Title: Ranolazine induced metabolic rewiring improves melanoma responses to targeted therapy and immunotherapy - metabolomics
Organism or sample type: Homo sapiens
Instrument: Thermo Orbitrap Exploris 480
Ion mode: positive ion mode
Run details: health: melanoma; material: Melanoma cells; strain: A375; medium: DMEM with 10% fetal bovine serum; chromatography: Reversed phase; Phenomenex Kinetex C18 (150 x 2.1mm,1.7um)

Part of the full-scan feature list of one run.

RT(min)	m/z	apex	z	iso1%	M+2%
2.94	140.118	9.7e4	-	-	-
2.94	394.353	8.0e4	1	31	-
2.94	129.066	6.5e4	-	-	-
2.94	350.327	6.3e4	-	-	-
2.94	163.991	5.7e4	-	-	-
2.94	359.149	5.3e4	-	-	-
2.94	805.557	4.4e4	-	-	-
2.95	685.436	1.5e5	-	-	-
2.95	450.379	4.8e4	-	-	-
2.95	142.134	5.8e4	-	-	-
2.97	115.050	8.0e4	-	-	-
2.97	176.093	4.3e4	-	-	-
2.97	87.092	6.3e5	-	-	-
2.97	126.103	4.3e5	-	-	-
2.97	112.087	3.2e5	-	-	-
2.97	95.061	3.1e5	-	-	-
2.97	98.071	1.6e5	-	-	-
2.97	101.035	1.6e5	-	-	-
2.97	155.129	1.6e5	-	-	-
2.97	176.106	1.4e5	-	-	-
2.97	169.145	1.1e5	-	-	-
2.97	522.376	1.1e5	-	-	-
2.97	84.064	9.3e4	-	-	-
2.97	496.421	6.8e4	1	38	-
2.97	208.156	5.1e4	-	-	-
2.97	129.122	4.6e4	-	-	-
2.97	269.138	4.4e4	-	-	-
2.97	146.980	2.1e5	-	-	-
2.97	140.118	1.0e5	-	-	-
2.98	452.395	1.4e5	1	24	-
2.98	114.103	1.1e5	-	-	-
2.98	154.134	7.8e4	-	-	-
2.98	156.150	4.2e4	-	-	-
2.98	171.160	4.1e4	-	-	-
2.99	144.982	3.6e5	-	-	-
2.99	376.176	8.8e4	-	-	-
2.99	413.324	2.6e5	1	23	-
2.99	408.368	2.4e5	1	25	-
2.99	457.350	1.7e5	1	23	-
2.99	391.342	4.3e4	-	-	-
3.00	828.552	1.2e5	1	50	-
3.00	726.535	5.9e4	-	-	-
3.00	501.376	4.8e4	-	-	-
3.00	540.447	3.8e4	-	-	-
3.00	110.522	1.1e5	-	-	-
3.00	111.522	5.6e4	-	-	-
3.01	369.298	1.8e5	1	26	-
3.01	766.572	7.1e4	-	-	-
3.01	383.204	5.7e4	-	-	-
3.03	123.079	7.3e5	-	-	-
3.03	282.279	6.4e5	1	19	-
3.03	76.039	8.1e4	-	-	-
3.04	110.522	9.8e4	-	-	-
3.05	408.309	2.2e5	1	28	-
3.05	376.319	6.7e4	-	-	-
3.05	111.521	4.2e4	-	-	-
3.05	675.423	3.8e4	-	-	-
3.05	425.215	8.0e5	1	22	-
3.05	226.180	2.2e5	1	14	-
3.05	364.342	1.6e5	-	-	-
3.05	228.196	1.2e5	-	-	-
3.05	209.154	6.3e4	-	-	-
3.05	441.189	4.7e4	-	-	-
3.05	208.170	4.0e4	-	-	-
3.05	354.337	3.9e4	-	-	-
3.06	128.118	5.7e5	-	-	-
3.06	110.071	4.2e5	-	-	-
3.06	129.066	1.0e5	-	-	-
3.06	199.180	5.4e4	-	-	-
3.06	294.155	4.8e4	-	-	-
3.06	111.092	3.3e5	1	8	-
3.06	131.082	1.1e5	-	-	-
3.06	100.063	1.0e5	-	-	-
3.06	195.123	5.4e4	-	-	-
3.06	203.091	5.0e4	-	-	-
3.06	194.115	3.9e4	-	-	-
3.06	217.105	9.5e4	-	-	-
3.07	360.363	5.6e4	1	30	-
3.07	586.374	4.1e4	-	-	-
3.07	144.982	4.9e5	-	-	-
3.07	69.045	1.7e5	-	-	-
3.07	158.096	1.4e5	-	-	-
3.07	186.981	6.4e4	-	-	-
3.08	182.985	3.9e5	1	5	42
3.08	110.522	1.3e5	-	-	-
3.08	213.142	3.8e4	-	-	-
3.08	174.128	2.3e5	-	-	-
3.09	299.110	6.0e5	-	-	-
3.09	247.167	1.7e5	-	-	-
3.09	100.112	1.5e5	-	-	-
3.09	171.149	1.4e5	-	-	-
3.09	455.334	2.4e5	1	25	-
3.09	241.140	8.1e4	2	38	-
3.09	188.093	4.6e4	-	-	-
3.10	140.082	6.0e5	-	-	-
3.10	163.098	4.8e5	-	-	-
3.10	97.076	3.9e5	-	-	-
3.10	122.071	2.4e5	-	-	-
3.10	167.129	1.8e5	-	-	-
3.10	165.113	1.6e5	-	-	-
3.10	161.082	1.6e5	-	-	-
3.10	107.061	1.5e5	-	-	-
3.10	151.098	1.4e5	-	-	-
3.10	202.109	1.4e5	-	-	-
3.10	149.082	1.4e5	-	-	-
3.10	152.118	9.9e4	-	-	-
3.10	160.074	9.6e4	-	-	-
3.10	177.113	9.4e4	-	-	-
3.10	148.087	8.8e4	-	-	-
3.10	181.145	8.3e4	-	-	-
3.10	150.103	7.9e4	-	-	-
3.10	174.090	6.6e4	-	-	-
3.10	200.093	6.2e4	-	-	-
3.10	197.103	6.0e4	-	-	-
3.10	190.109	5.7e4	-	-	-
3.10	270.279	5.4e4	-	-	-
3.10	206.140	5.1e4	-	-	-
3.10	407.756	4.6e4	-	-	-
3.10	193.145	4.4e4	-	-	-
3.10	378.321	3.9e4	-	-	-
3.10	179.093	3.3e5	-	-	-
3.10	176.106	1.7e5	-	-	-
3.10	284.295	1.4e5	-	-	-
3.10	179.129	1.1e5	-	-	-
3.10	170.096	1.1e5	1	15	-
3.10	164.118	5.4e4	-	-	-
3.10	204.124	5.1e4	-	-	-
3.10	255.232	4.8e4	-	-	-
3.10	220.156	4.2e4	-	-	-
3.10	191.129	4.0e4	-	-	-
3.10	225.098	3.9e4	-	-	-
3.10	181.108	3.8e4	-	-	-
3.11	123.079	5.1e5	-	-	-
3.11	228.196	4.3e5	1	12	-
3.11	226.180	3.0e5	1	14	-
3.11	244.191	3.0e5	1	14	-
3.11	408.309	1.3e5	1	21	-
3.11	209.154	9.8e4	-	-	-
3.11	110.522	9.5e4	-	-	-
3.11	450.379	6.6e4	-	-	-
3.11	208.170	5.7e4	-	-	-
3.11	173.132	4.0e4	-	-	-
3.11	648.395	6.9e5	1	22	4
3.11	277.128	2.1e5	-	-	-
3.11	752.521	1.2e5	-	-	-
3.11	198.185	4.7e4	-	-	-
3.12	482.275	4.3e4	-	-	-
3.12	111.522	3.9e4	-	-	-
3.13	663.366	4.1e5	1	42	-
3.13	227.410	9.0e4	-	-	-
3.13	71.933	8.5e4	-	-	-
3.13	78.273	7.6e4	-	-	-
3.13	668.452	5.4e5	1	46	-
3.13	71.382	1.7e5	-	-	-
3.13	625.410	1.6e5	1	38	-
3.13	682.468	8.9e4	1	64	-
3.13	671.472	8.4e4	1	31	-
3.13	110.522	7.9e4	-	-	-
3.13	71.494	6.9e4	-	-	-
3.14	101.035	1.4e5	-	-	-
3.14	711.495	9.0e4	1	43	-
3.14	755.484	8.9e4	1	58	-
3.14	709.479	6.8e4	-	-	-
3.14	750.506	5.0e4	-	-	-
3.14	656.452	3.7e4	1	47	-
3.14	126.103	3.5e5	-	-	-
3.14	98.071	3.2e5	-	-	-
3.14	96.068	2.4e5	-	-	-
3.14	84.081	2.1e5	-	-	-
3.14	114.074	1.9e5	-	-	-
3.14	72.044	1.7e5	-	-	-
3.14	99.092	1.7e5	-	-	-
3.14	138.103	1.6e5	-	-	-
3.14	113.107	1.6e5	-	-	-
3.14	96.056	1.4e5	-	-	-
3.14	202.109	1.4e5	-	-	-
3.14	100.059	1.4e5	-	-	-
3.14	135.079	1.2e5	-	-	-
3.14	121.064	1.2e5	-	-	-
3.14	119.086	1.1e5	-	-	-
3.14	68.049	9.8e4	-	-	-
3.14	100.039	9.5e4	-	-	-
3.14	108.068	9.0e4	-	-	-
3.14	125.107	7.9e4	-	-	-
3.14	114.103	7.4e4	-	-	-
3.14	101.107	6.7e4	-	-	-
3.14	117.066	6.1e4	-	-	-
3.14	112.063	6.0e4	-	-	-
3.14	143.082	5.5e4	-	-	-
3.14	144.102	4.0e4	-	-	-
3.15	87.092	6.3e5	1	6	-
3.15	128.118	4.8e5	1	7	-
3.15	111.092	3.7e5	-	-	-
3.15	70.065	1.3e5	-	-	-
3.15	86.079	7.3e4	-	-	-
3.15	144.982	5.2e5	1	5	-
3.15	111.020	2.8e5	-	-	-
3.15	74.096	2.6e5	-	-	-
3.15	522.437	2.0e5	1	41	-
3.15	670.469	1.7e5	-	-	-
